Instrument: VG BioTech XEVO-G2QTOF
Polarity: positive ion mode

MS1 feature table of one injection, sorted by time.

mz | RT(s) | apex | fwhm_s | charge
169.979 | 233 | 2.4e2 | 4 | -
604.253 | 233 | 2.0e2 | 7 | -
573.284 | 233 | 1.7e2 | 7 | -
517.113 | 233 | 1.4e2 | 3 | -
460.177 | 234 | 2.2e2 | 2 | -
171.992 | 234 | 2.1e2 | 8 | -
208.144 | 234 | 1.6e2 | 2 | -
777.262 | 234 | 1.4e2 | 5 | -
178.057 | 235 | 3.8e2 | 3 | -
225.165 | 235 | 2.8e2 | 3 | -
1258.376 | 235 | 2.7e2 | 3 | -
586.242 | 235 | 1.5e2 | 5 | -
511.205 | 235 | 1.3e2 | 9 | -
588.258 | 235 | 2.1e2 | 4 | -
563.153 | 235 | 1.8e2 | 4 | -
407.075 | 235 | 1.8e2 | 6 | -
606.273 | 235 | 1.5e2 | 5 | -
624.258 | 235 | 1.4e2 | 5 | -
688.266 | 235 | 1.2e2 | 7 | -
304.059 | 236 | 2.3e2 | 4 | -
484.208 | 236 | 2.3e2 | 5 | -
137.096 | 237 | 2.4e2 | 6 | -
533.119 | 237 | 1.5e2 | 5 | -
405.133 | 237 | 1.4e2 | 5 | -
342.214 | 237 | 3.6e2 | 4 | -
370.234 | 237 | 3.0e2 | 4 | -
211.134 | 237 | 2.1e2 | 6 | -
154.988 | 237 | 1.9e2 | 7 | -
511.190 | 237 | 1.8e2 | 5 | -
916.250 | 237 | 1.5e2 | 4 | -
834.277 | 239 | 4.8e2 | 3 | -
434.113 | 239 | 3.0e2 | 4 | -
179.107 | 239 | 2.1e2 | 6 | -
535.155 | 239 | 2.0e2 | 5 | -
164.041 | 239 | 1.9e2 | 3 | -
370.256 | 239 | 1.5e2 | 4 | -
182.081 | 239 | 1.5e2 | 7 | -
186.962 | 239 | 1.2e2 | 6 | -
473.204 | 239 | 1.2e2 | 3 | -
235.130 | 239 | 4.4e2 | 4 | -
186.956 | 239 | 3.6e2 | 13 | -
173.132 | 239 | 1.8e2 | 8 | -
135.079 | 239 | 1.6e2 | 2 | -
143.038 | 239 | 1.5e2 | 17 | -
217.122 | 239 | 1.5e2 | 4 | -
227.159 | 239 | 1.4e2 | 4 | -
155.108 | 239 | 1.3e2 | 5 | -
199.991 | 239 | 1.2e2 | 7 | -
227.129 | 240 | 3.3e2 | 5 | -
199.987 | 240 | 1.6e2 | 5 | -
210.158 | 240 | 2.6e2 | 4 | -
160.096 | 240 | 1.4e2 | 7 | -
343.088 | 241 | 4.3e2 | 3 | -
344.150 | 241 | 3.5e2 | 3 | -
151.114 | 241 | 2.2e2 | 2 | -
183.103 | 241 | 1.5e2 | 6 | -
112.019 | 241 | 1.2e2 | 6 | -
836.297 | 241 | 1.9e2 | 4 | -
207.131 | 241 | 1.5e2 | 5 | -
139.109 | 241 | 1.4e2 | 2 | -
181.123 | 241 | 1.9e2 | 9 | -
89.507 | 241 | 1.4e2 | 12 | -
636.246 | 242 | 2.2e2 | 4 | -
322.153 | 242 | 1.7e2 | 1 | -
664.212 | 242 | 1.5e2 | 1 | -
534.258 | 242 | 1.5e2 | 3 | -
599.198 | 242 | 1.4e2 | 2 | -
184.986 | 242 | 1.4e2 | 2 | -
251.178 | 242 | 1.8e2 | 3 | -
202.951 | 242 | 1.7e2 | 1 | -
147.041 | 242 | 2.4e2 | 6 | -
154.992 | 242 | 1.6e2 | 2 | -
190.958 | 242 | 1.4e2 | 6 | -
130.008 | 243 | 2.4e2 | 12 | -
653.239 | 243 | 2.3e2 | 4 | -
611.163 | 243 | 1.9e2 | 2 | -
857.354 | 243 | 1.8e2 | 3 | -
777.264 | 243 | 4.4e2 | 4 | 1
484.206 | 243 | 1.6e2 | 9 | -
233.153 | 243 | 1.4e2 | 22 | -
777.250 | 243 | 4.9e2 | 3 | 1
227.162 | 243 | 3.4e2 | 7 | -
169.978 | 243 | 2.4e2 | 2 | -
171.150 | 243 | 1.7e2 | 4 | -
167.103 | 243 | 1.2e2 | 6 | -
225.146 | 244 | 2.2e2 | 8 | -
518.006 | 244 | 3.2e2 | 3 | -
147.933 | 244 | 1.6e2 | 7 | -
607.156 | 244 | 1.4e2 | 3 | -
301.034 | 246 | 4.2e2 | 5 | -
449.058 | 246 | 3.4e2 | 5 | 1
112.017 | 246 | 1.4e2 | 8 | -
951.109 | 248 | 1.6e2 | 5 | -
181.120 | 249 | 1.8e2 | 12 | -
447.093 | 250 | 4.5e2 | 6 | -
950.119 | 250 | 2.4e2 | 5 | -
644.164 | 250 | 1.7e2 | 4 | -
125.094 | 250 | 1.4e2 | 9 | -
141.957 | 250 | 1.4e2 | 8 | -
821.286 | 251 | 3.2e2 | 4 | 1
544.049 | 251 | 2.5e2 | 6 | -
839.296 | 251 | 2.4e2 | 5 | -
592.295 | 251 | 2.0e2 | 4 | -
822.310 | 251 | 2.0e2 | 6 | -
653.152 | 251 | 3.3e2 | 3 | -
197.115 | 251 | 2.6e2 | 7 | -
165.092 | 251 | 1.6e2 | 4 | -
606.281 | 251 | 3.7e2 | 3 | -
613.191 | 251 | 3.7e2 | 3 | -
653.138 | 251 | 3.0e2 | 2 | -
347.122 | 251 | 1.9e2 | 5 | -
149.930 | 251 | 1.8e2 | 9 | -
668.244 | 252 | 2.8e2 | 1 | -
221.153 | 252 | 2.5e2 | 4 | -
614.202 | 252 | 1.3e2 | 6 | -
343.078 | 252 | 1.2e2 | 7 | -
315.133 | 252 | 4.2e2 | 3 | -
177.053 | 252 | 1.3e2 | 10 | -
233.118 | 253 | 4.0e2 | 2 | -
648.214 | 253 | 3.5e2 | 3 | 1
154.988 | 253 | 2.0e2 | 6 | -
163.112 | 253 | 1.8e2 | 5 | -
301.035 | 254 | 3.5e2 | 3 | -
130.006 | 254 | 1.7e2 | 6 | -
509.181 | 254 | 1.2e2 | 7 | -
625.173 | 254 | 3.4e2 | 5 | -
175.148 | 254 | 3.3e2 | 7 | -
153.126 | 254 | 1.2e2 | 6 | -
706.231 | 256 | 4.0e2 | 8 | -
652.239 | 256 | 3.9e2 | 5 | 1
130.966 | 256 | 3.5e2 | 9 | -
636.249 | 256 | 3.5e2 | 7 | -
207.135 | 256 | 3.1e2 | 8 | -
225.152 | 256 | 2.3e2 | 4 | -
527.182 | 256 | 2.3e2 | 5 | -
837.280 | 256 | 1.2e2 | 8 | -
555.194 | 257 | 2.5e2 | 3 | -
653.159 | 257 | 2.2e2 | 5 | -
112.015 | 257 | 1.4e2 | 5 | -
251.127 | 257 | 1.2e2 | 9 | -
688.274 | 257 | 1.2e2 | 6 | -
405.131 | 257 | 4.1e2 | 6 | -
515.229 | 257 | 1.6e2 | 11 | -
223.986 | 257 | 1.3e2 | 7 | -
634.226 | 257 | 1.2e2 | 6 | -
493.181 | 258 | 4.6e2 | 4 | -
169.978 | 258 | 2.6e2 | 8 | -
112.018 | 258 | 2.0e2 | 14 | -
235.135 | 258 | 1.4e2 | 7 | -
147.932 | 258 | 1.3e2 | 13 | -
629.165 | 259 | 2.6e2 | 5 | -
493.193 | 259 | 2.4e2 | 4 | -
637.161 | 259 | 2.2e2 | 7 | -
668.237 | 259 | 1.2e2 | 6 | -
655.171 | 260 | 3.4e2 | 3 | -
207.138 | 260 | 2.8e2 | 7 | -
223.132 | 260 | 1.8e2 | 7 | -
322.154 | 260 | 1.7e2 | 4 | -
502.211 | 260 | 1.2e2 | 5 | -
416.272 | 260 | 2.5e2 | 3 | -
303.046 | 260 | 2.1e2 | 9 | -
237.151 | 260 | 1.9e2 | 9 | -
171.149 | 260 | 1.3e2 | 10 | -
401.162 | 261 | 2.4e2 | 4 | -
149.132 | 262 | 4.8e2 | 5 | -
110.019 | 262 | 3.1e2 | 10 | -
501.197 | 262 | 2.8e2 | 7 | -
595.188 | 262 | 2.6e2 | 7 | -
424.116 | 262 | 2.5e2 | 7 | -
622.231 | 262 | 2.4e2 | 4 | -
186.952 | 262 | 2.1e2 | 4 | -
484.190 | 262 | 2.0e2 | 8 | -
406.139 | 262 | 1.7e2 | 5 | -
130.010 | 262 | 1.6e2 | 6 | -
666.233 | 262 | 4.1e2 | 6 | -
149.129 | 262 | 2.1e2 | 7 | -
192.152 | 262 | 2.0e2 | 7 | -
643.175 | 262 | 1.2e2 | 5 | -
171.993 | 264 | 2.7e2 | 4 | -
469.145 | 265 | 2.0e2 | 6 | -
578.279 | 265 | 1.7e2 | 5 | -
153.130 | 265 | 1.6e2 | 7 | -
595.175 | 266 | 3.3e2 | 9 | 1
186.956 | 266 | 2.6e2 | 11 | -
620.243 | 266 | 1.7e2 | 9 | -
527.189 | 266 | 1.4e2 | 8 | -
151.116 | 266 | 1.4e2 | 7 | -
499.201 | 266 | 3.5e2 | 8 | -
151.111 | 266 | 3.0e2 | 6 | -
410.159 | 266 | 2.6e2 | 7 | 1
1019.438 | 266 | 2.6e2 | 3 | -
450.118 | 266 | 2.3e2 | 8 | 1
417.263 | 266 | 2.0e2 | 6 | -
745.342 | 267 | 4.2e2 | 3 | -
499.192 | 267 | 4.1e2 | 5 | -
930.910 | 267 | 3.9e2 | 4 | -
253.142 | 267 | 2.2e2 | 5 | -
251.166 | 267 | 1.2e2 | 7 | -
745.144 | 268 | 4.6e2 | 4 | -
745.534 | 268 | 2.2e2 | 4 | -
